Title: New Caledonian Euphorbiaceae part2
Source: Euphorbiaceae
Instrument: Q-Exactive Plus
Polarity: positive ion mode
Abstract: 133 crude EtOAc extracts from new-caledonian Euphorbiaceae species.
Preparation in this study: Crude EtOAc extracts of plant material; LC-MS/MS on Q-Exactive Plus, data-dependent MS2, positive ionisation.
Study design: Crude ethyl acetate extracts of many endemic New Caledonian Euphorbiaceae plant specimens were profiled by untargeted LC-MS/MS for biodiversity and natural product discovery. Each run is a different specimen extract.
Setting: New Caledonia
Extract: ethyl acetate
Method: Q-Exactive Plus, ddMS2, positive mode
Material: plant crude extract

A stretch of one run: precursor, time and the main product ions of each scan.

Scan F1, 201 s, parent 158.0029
55.9351  233, 74.9381  44, 78.9975  200, 90.9480  51, 97.0079  264, 106.9922  1000, 107.9506  43, 115.9642  90
117.9597  49, 125.0025  885, 128.9508  276, 135.9452  139, 146.9611  70, 153.9557  47

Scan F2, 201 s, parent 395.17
98.0967  1000, 182.1538  180, 311.1169  539, 348.1213  64, 350.1383  61, 376.1175  88, 377.1202  60

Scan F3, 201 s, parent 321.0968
95.0855  24, 205.0494  30, 217.0485  29, 219.0645  19, 232.0726  33, 233.0808  200, 243.0646  31, 248.0925  19
261.0760  42, 277.1065  243, 289.0702  468, 290.0726  34, 292.0966  40, 321.0966  1000

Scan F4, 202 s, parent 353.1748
69.0340  92, 93.0701  45, 95.0494  43, 107.0859  171, 109.1012  53, 133.1009  84, 145.0640  42, 159.0802  51
163.0388  79, 171.0798  47, 173.0595  66, 181.0494  73, 187.0755  133, 189.0542  70, 197.0594  63, 197.0958  81
205.0858  295, 215.0700  354, 233.0805  1000, 234.0842  61, 241.0858  50, 255.1008  66, 293.1169  69, 321.0751  41
335.1632  49, 353.1729  50

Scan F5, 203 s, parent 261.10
192.9620  67, 216.0654  132, 227.0574  1000, 228.0610  308, 244.0586  44, 245.0679  587, 246.0706  187

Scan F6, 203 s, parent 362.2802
60.0563  524, 67.0547  81, 69.0341  297, 69.0704  51, 72.0561  49, 79.0546  86, 81.0703  274, 91.0546  52
93.0702  524, 95.0494  82, 95.0857  68, 97.0651  68, 105.0701  72, 107.0857  577, 109.0649  486, 109.1014  175
123.0804  75, 123.1168  288, 133.1012  169, 135.1166  79, 151.1115  1000, 210.1598  309, 212.1754  95, 362.2798  211

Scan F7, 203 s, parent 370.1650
284.0913  47, 294.1116  73, 310.1436  75, 338.1382  1000, 339.1414  103, 370.1642  335

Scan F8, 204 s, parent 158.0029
55.9351  232, 72.9376  41, 78.9975  198, 90.9480  52, 97.0079  306, 106.9921  1000, 107.9506  43, 115.9641  98
117.9596  58, 125.0025  957, 128.9507  287, 135.9452  142, 146.9611  80, 153.9557  45

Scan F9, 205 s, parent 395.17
98.0967  1000, 182.1536  154, 311.1166  572, 312.1195  43

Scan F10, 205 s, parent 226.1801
55.0549  237, 57.0705  227, 67.0548  241, 69.0704  412, 79.0547  128, 81.0703  645, 83.0859  810, 86.0605  98
93.0702  228, 95.0859  602, 97.0650  192, 97.1015  498, 100.0760  146, 107.0857  477, 109.1013  146, 110.0966  106
111.0805  160, 114.0914  126, 121.1012  395, 124.1118  151, 125.0958  134, 131.0856  104, 138.1276  116, 163.1479  594
173.1320  150, 180.1743  1000, 181.1584  125, 226.1797  319

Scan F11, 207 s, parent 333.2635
55.0549  115, 67.0548  591, 69.0704  230, 81.0703  831, 83.0495  90, 83.0857  350, 93.0702  163, 95.0859  1000
97.0652  103, 107.0855  431, 109.1011  476, 119.0857  190, 121.1011  189, 123.1171  229, 133.1010  207, 161.1321  100
261.2203  157

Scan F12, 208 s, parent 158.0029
55.9351  218, 74.9381  46, 78.9975  190, 90.9481  49, 97.0079  305, 106.9922  1000, 107.9507  43, 115.9642  112
117.9595  66, 125.0026  985, 128.9507  289, 135.9453  129, 146.9612  72, 153.9557  44

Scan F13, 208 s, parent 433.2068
55.0549  60, 83.0496  99, 111.0443  241, 127.0754  64, 155.0701  1000, 156.0734  57, 173.0807  198, 217.1069  83

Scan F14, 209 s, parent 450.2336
63.9446  137, 111.0442  138, 155.0701  1000, 156.0740  59, 173.0807  256, 217.1072  160, 389.1796  46, 433.2054  67

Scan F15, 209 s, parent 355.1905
81.0703  145, 107.0857  159, 109.1012  171, 137.0596  216, 143.0853  144, 171.0799  220, 173.0959  326, 183.0802  117
199.0753  462, 201.0906  210, 209.0957  149, 217.0858  857, 223.1114  217, 225.1264  202, 229.0856  141, 233.0773  160
237.1268  365, 251.1068  398, 251.1424  160, 267.1378  467, 269.1164  269, 281.1165  148, 292.0965  186, 293.1897  383
311.2011  159, 324.1221  216, 337.1797  1000, 355.1892  275

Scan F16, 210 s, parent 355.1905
69.0704  171, 81.0704  268, 95.0860  281, 105.0702  248, 107.0858  225, 109.1013  277, 121.1015  161, 133.1010  210
143.0853  165, 171.0804  201, 173.0960  272, 199.0754  665, 201.0907  201, 217.0858  1000, 223.1109  279, 225.1267  200
229.0860  173, 233.0803  159, 237.1271  215, 251.1069  419, 267.1367  486, 269.1161  281, 293.1899  314, 294.1938  170
324.1220  338, 337.1793  998, 338.1833  444, 355.1915  338

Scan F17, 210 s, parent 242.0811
81.0703  7, 84.9601  153, 95.0855  7, 102.9707  11, 113.9637  6, 162.9730  70, 163.9757  6, 180.9839  57
181.9970  43, 190.8724  12, 200.0078  12, 206.8668  7, 208.8830  63, 213.8875  7, 215.0697  12, 218.8676  8
227.0563  6, 231.8994  13, 236.8783  26, 242.0807  1000

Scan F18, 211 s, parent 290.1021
227.0567  53, 229.0727  61, 244.0602  43, 246.0753  44, 257.0678  1000, 258.0713  76, 260.0548  60, 275.0783  146
290.1018  832

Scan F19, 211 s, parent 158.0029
55.9351  222, 74.9380  46, 78.9975  196, 90.9481  54, 97.0079  289, 106.9922  1000, 107.9507  42, 115.9642  121
117.9596  70, 125.0025  958, 128.9508  276, 135.9452  134, 146.9612  81

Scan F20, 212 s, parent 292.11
228.0610  69, 230.0765  66, 243.0480  44, 245.0638  46, 247.0791  41, 257.0681  104, 258.0714  1000, 259.0739  245
261.0585  59, 276.0819  139, 292.1075  253

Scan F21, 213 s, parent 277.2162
55.0185  198, 55.0549  293, 67.0548  548, 69.0705  298, 71.0861  317, 79.0548  500, 81.0704  748, 83.0858  315
91.0546  211, 93.0703  1000, 95.0859  542, 97.0652  194, 99.0807  190, 105.0702  273, 107.0857  710, 109.1015  309
111.0807  343, 119.0856  281, 121.1014  468, 133.1010  261, 135.1168  545, 147.1168  330, 149.1321  258, 151.1114  169
161.1319  215, 163.1118  153, 165.1273  173, 277.2159  538

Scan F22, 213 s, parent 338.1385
199.0756  13, 252.0662  14, 294.1121  248, 295.1183  53, 310.1434  143, 338.1384  1000

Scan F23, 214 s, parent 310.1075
81.0704  8, 98.0971  14, 147.0440  7, 268.0604  8, 280.0598  8, 282.1117  14, 294.0756  22, 295.0836  100
296.0865  9, 310.1070  1000

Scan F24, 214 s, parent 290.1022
227.0576  47, 229.0736  85, 242.0442  48, 246.0759  42, 257.0681  1000, 258.0710  87, 260.0548  73, 275.0784  141
290.1021  814

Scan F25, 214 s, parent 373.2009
69.0705  116, 71.0496  236, 109.1014  663, 127.1114  98, 155.0858  120, 171.0802  207, 197.1324  326, 199.0749  296
201.0909  104, 203.0702  189, 213.1267  371, 215.0703  108, 217.0861  417, 219.1009  482, 225.1271  750, 229.0866  99
251.1055  217, 257.1170  298, 267.1379  1000, 269.1169  311, 271.1316  111, 285.1490  255, 294.9548  362, 299.1283  98
337.1797  888, 343.0803  279, 355.1908  679, 373.1990  669

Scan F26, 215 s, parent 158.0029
55.9351  206, 74.9381  43, 78.9975  194, 90.9481  44, 97.0079  297, 106.9922  1000, 107.9505  46, 115.9642  127
117.9596  74, 125.0026  998, 128.9508  265, 135.9453  138, 146.9611  68, 153.9557  43

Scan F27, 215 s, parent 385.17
55.0550  47, 72.9375  75, 90.9481  44, 95.0859  65, 119.0855  41, 151.0205  41, 201.0361  76, 223.0422  42
227.0357  76, 229.0519  474, 237.0570  114, 239.0728  55, 241.0530  64, 243.0316  72, 245.0468  1000, 249.0568  51
255.0671  75, 257.0825  148, 265.0518  56, 267.0674  860, 282.0775  115, 284.0910  41, 285.0763  327, 311.0780  60
324.1219  300, 325.1262  153, 349.1457  249, 352.1174  45

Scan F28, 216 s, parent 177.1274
55.9349  53, 67.0547  80, 79.0548  108, 81.0704  217, 91.0545  151, 93.0703  252, 95.0493  54, 95.0857  54
105.0701  66, 107.0856  149, 117.0697  122, 119.0491  87, 119.0855  59, 121.0649  54, 121.1013  125, 128.9506  136
131.0858  140, 132.9606  56, 133.1011  244, 133.9591  62, 135.0801  64, 135.1170  111, 135.9450  66, 149.0959  29
149.1316  124, 159.0797  48, 159.1168  365, 177.1272  1000

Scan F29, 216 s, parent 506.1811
255.0882  42, 256.0967  163, 376.0782  43, 388.0797  393, 389.0871  54, 394.0689  46, 403.1036  127, 404.0719  121
404.1141  116, 420.1076  161, 426.0972  104, 434.1222  1000, 435.1253  146, 441.1195  305, 442.1231  56, 456.1444  579
457.1460  126, 458.1223  111, 488.1691  207, 489.1706  41, 506.1798  954

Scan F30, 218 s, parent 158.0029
55.9350  211, 74.9380  52, 78.9974  189, 90.9480  55, 97.0078  321, 106.9921  1000, 107.9506  43, 115.9641  129
117.9595  65, 125.0025  983, 128.9507  261, 135.9451  133, 146.9611  76, 153.9557  42

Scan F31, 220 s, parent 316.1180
254.1168  80, 255.0888  300, 266.0809  480, 270.1121  1000, 271.1152  85, 298.1069  792, 299.1105  79, 316.1184  138

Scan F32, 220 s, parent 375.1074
149.0955  96, 181.0128  116, 225.0911  191, 229.0856  120, 242.0932  98, 243.1011  234, 245.1175  79, 253.0851  180
254.0922  83, 255.0643  74, 267.0648  82, 269.1161  84, 270.0883  195, 271.0953  116, 281.0796  141, 283.0597  146
284.0672  103, 285.0747  89, 285.1115  136, 297.0749  355, 298.0828  613, 299.0904  1000, 300.0948  87, 301.0697  110
313.1058  325, 316.0930  302, 325.0698  244, 357.0978  116

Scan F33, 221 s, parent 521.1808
107.0492  123, 121.0285  1000, 167.0700  109, 201.0905  80, 229.0861  90, 231.1018  78, 248.0824  67, 262.0975  65
263.1060  129, 276.0776  73, 290.0932  93, 291.1006  141, 307.0963  81, 308.1049  126, 321.0762  59, 336.0984  82
337.1066  147, 353.1017  222, 368.1256  243, 383.1486  249

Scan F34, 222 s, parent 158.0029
55.9351  195, 74.9380  48, 78.9975  206, 90.9481  43, 97.0079  274, 106.9922  1000, 107.9507  44, 115.9642  144
117.9596  71, 125.0026  905, 128.9508  269, 135.9453  127, 146.9613  65

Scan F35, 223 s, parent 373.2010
67.0549  168, 69.0705  73, 71.0497  321, 79.0216  74, 99.0806  84, 109.1014  559, 125.0961  87, 127.1118  72
143.0855  71, 155.0860  168, 169.1012  78, 171.0802  80, 197.1328  320, 199.0755  227, 203.0705  68, 213.1272  366
217.0855  245, 225.1270  682, 251.1064  254, 257.1176  199, 267.1376  1000, 269.1156  278, 285.1478  169, 294.9549  444
337.1795  769, 338.1826  79, 355.1887  386, 373.1989  293

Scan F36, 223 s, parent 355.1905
69.0704  142, 71.0497  281, 81.0704  133, 99.0807  146, 107.0856  128, 109.1014  565, 143.0851  149, 155.0853  217
157.1010  144, 171.0799  188, 182.1088  130, 197.1324  508, 199.0752  378, 210.1038  134, 213.1272  491, 217.0858  439
223.1117  151, 225.1272  901, 229.0855  131, 237.1268  163, 239.1063  126, 251.1064  490, 257.1168  170, 267.1376  837
269.1169  344, 281.1172  272, 337.1795  1000, 355.1894  352

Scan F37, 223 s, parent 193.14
100.0760  75, 119.0492  1000, 120.0525  161, 193.1416  108

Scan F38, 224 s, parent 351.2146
55.0550  63, 69.0338  48, 79.0219  60, 93.0701  61, 107.0854  62, 177.1277  55, 208.9025  49, 263.9426  85
273.9254  103, 351.2142  1000

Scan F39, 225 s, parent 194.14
72.0450  41, 100.0761  60, 101.0794  42, 119.0494  530, 120.0527  1000, 121.0553  83

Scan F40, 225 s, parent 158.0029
55.9351  203, 74.9380  44, 78.9975  195, 90.9480  40, 97.0079  269, 106.9922  1000, 115.9642  118, 117.9597  63
125.0026  883, 128.9508  239, 135.9453  114, 146.9612  52

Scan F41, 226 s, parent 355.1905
69.0341  115, 69.0703  180, 71.0497  284, 109.1014  538, 143.0857  177, 155.0856  214, 171.0804  254, 183.0808  114
197.1322  586, 199.0753  474, 201.0903  194, 210.1039  179, 211.1111  111, 213.1271  483, 217.0851  473, 223.1116  202
225.1271  809, 226.1306  214, 229.0864  209, 251.1064  405, 257.1172  263, 267.1378  798, 268.1407  224, 269.1160  347
281.1166  270, 337.1798  1000, 338.1840  500, 355.1918  388

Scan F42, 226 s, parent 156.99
53.9398  42, 74.9381  199, 78.9975  162, 92.9484  70, 97.0079  316, 106.9922  895, 115.9642  653, 125.0026  1000
126.9556  59, 133.9746  105

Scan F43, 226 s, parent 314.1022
284.0548  1000, 285.0583  84, 299.0783  457, 300.0818  45, 314.1017  433

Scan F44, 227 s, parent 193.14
100.0760  74, 119.0493  1000, 120.0526  162, 193.1419  107

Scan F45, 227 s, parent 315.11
284.0550  1000, 285.0583  336, 299.0784  412, 300.0817  167

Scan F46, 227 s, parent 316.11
284.0550  127, 285.0582  1000, 286.0605  236, 300.0817  423, 301.0840  117, 316.1075  115

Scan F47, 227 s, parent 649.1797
306.0372  807, 307.0403  55, 321.0608  760, 322.0649  48, 336.0842  1000, 337.0873  92

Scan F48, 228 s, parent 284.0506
186.0551  43, 198.0552  77, 226.0501  148, 228.0655  588, 229.0689  48, 238.0497  48, 254.0449  1000, 255.0507  115
256.0605  886, 257.0640  69, 261.1286  67, 272.0554  48, 282.0391  53

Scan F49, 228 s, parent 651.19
306.0374  948, 307.0408  772, 308.0428  156, 321.0608  781, 322.0643  753, 323.0663  171, 336.0843  977, 337.0877  1000
338.0901  207

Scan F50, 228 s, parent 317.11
258.0768  83, 285.0589  153, 286.0610  1000, 287.0636  143, 301.0847  447, 302.0874  68, 317.1109  81

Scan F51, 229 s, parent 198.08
165.0549  1000, 166.0582  200
